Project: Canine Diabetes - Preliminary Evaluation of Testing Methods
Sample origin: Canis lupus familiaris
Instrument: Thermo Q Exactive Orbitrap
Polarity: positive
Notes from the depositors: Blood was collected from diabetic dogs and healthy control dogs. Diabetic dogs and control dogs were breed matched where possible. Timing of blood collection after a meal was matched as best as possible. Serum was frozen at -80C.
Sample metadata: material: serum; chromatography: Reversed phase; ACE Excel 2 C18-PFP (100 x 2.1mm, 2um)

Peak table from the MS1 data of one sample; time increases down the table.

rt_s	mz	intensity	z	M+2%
408	189.1229	2.4e5	-	-
408	83.5169	1.1e5	-	-
409	91.0242	2.7e5	-	-
409	263.9988	1.6e5	-	-
409	89.5067	8.0e5	-	-
409	180.1590	2.3e5	-	-
409	152.1279	2.2e5	-	-
409	89.0598	8.8e4	-	-
409	117.0908	8.5e4	-	-
410	138.0912	8.8e5	-	-
410	231.1698	2.2e5	-	-
410	210.0756	1.1e5	-	-
410	247.1282	1.0e5	-	-
410	170.1173	7.7e4	-	-
411	165.1127	1.6e5	-	-
411	187.0937	1.0e5	-	-
411	208.0961	8.6e4	-	-
412	89.5067	8.7e5	-	-
412	243.0734	1.1e5	-	-
412	174.1123	8.0e4	-	-
412	210.5620	8.6e5	-	-
412	382.1699	8.3e5	-	-
412	220.1174	7.2e5	-	-
412	210.1120	2.4e5	1	-
412	224.1103	7.8e4	-	-
412	211.0938	7.7e4	-	-
413	251.0769	1.0e6	-	-
413	273.0587	7.9e5	-	-
413	137.0456	4.2e5	-	-
413	122.0963	2.9e5	1	-
413	77.9986	1.8e5	-	-
413	216.0662	1.4e5	-	-
414	90.5029	1.1e5	-	-
415	92.5222	5.6e5	-	-
415	111.0437	4.4e5	-	-
415	212.2060	4.2e5	2	-
415	129.0547	2.7e5	-	-
415	195.0683	2.2e5	-	-
415	141.8066	2.0e5	3	-
415	137.0958	8.1e4	-	-
416	230.1383	1.6e5	-	-
417	183.0988	7.2e5	-	-
417	143.1064	4.2e5	-	-
417	125.0960	1.2e5	-	-
417	123.0441	9.8e4	-	-
417	173.1282	9.5e4	-	-
418	189.1018	9.5e5	1	-
418	231.1334	4.2e5	-	-
418	311.1229	3.6e5	-	-
418	97.5144	3.2e5	-	-
418	165.0577	3.2e5	-	-
418	83.5169	1.6e5	-	-
418	143.0329	8.4e4	-	-
420	195.1125	9.7e5	-	-
420	160.0966	5.3e5	-	-
420	178.5731	9.6e4	-	-
421	178.1223	5.1e5	1	-
421	102.0063	1.4e5	-	-
421	231.1698	1.2e5	-	-
421	171.1124	3.6e5	-	-
421	134.0443	1.8e5	-	-
421	183.0624	1.5e5	-	-
422	312.1293	7.2e5	-	-
423	134.0360	3.1e5	-	-
423	248.1309	2.1e5	-	-
423	129.0548	2.0e5	-	-
423	122.5280	1.2e5	-	-
423	90.5063	1.2e5	-	-
423	130.0497	1.1e5	-	-
423	168.1017	8.6e4	-	-
423	147.0648	7.9e4	-	-
424	261.9888	5.4e5	-	-
424	259.9910	5.4e5	-	-
424	139.0515	4.2e5	-	-
424	208.1327	2.0e5	-	-
424	83.5169	1.2e5	-	-
424	165.5414	3.8e5	-	-
424	154.0334	2.4e5	-	-
424	182.0804	1.8e5	-	-
424	156.0418	1.8e5	-	-
424	136.0728	1.5e5	-	-
424	107.0487	1.3e5	-	-
424	73.5317	8.4e4	-	-
425	126.0386	2.3e5	-	-
425	277.1032	8.7e4	-	-
426	113.0595	5.3e5	-	-
426	140.5517	2.6e5	-	-
426	142.0860	2.2e5	-	-
426	174.1122	1.7e5	-	-
426	72.0808	7.6e4	-	-
427	82.0221	3.7e5	-	-
427	244.1537	1.5e5	-	-
428	172.0964	4.5e5	-	-
428	194.0783	4.1e5	-	-
428	261.0897	8.0e4	-	-
429	247.1282	2.9e5	-	-
429	230.1384	1.3e5	-	-
429	158.0961	1.2e5	-	-
430	261.1438	5.9e5	-	-
430	184.0963	9.7e4	-	-
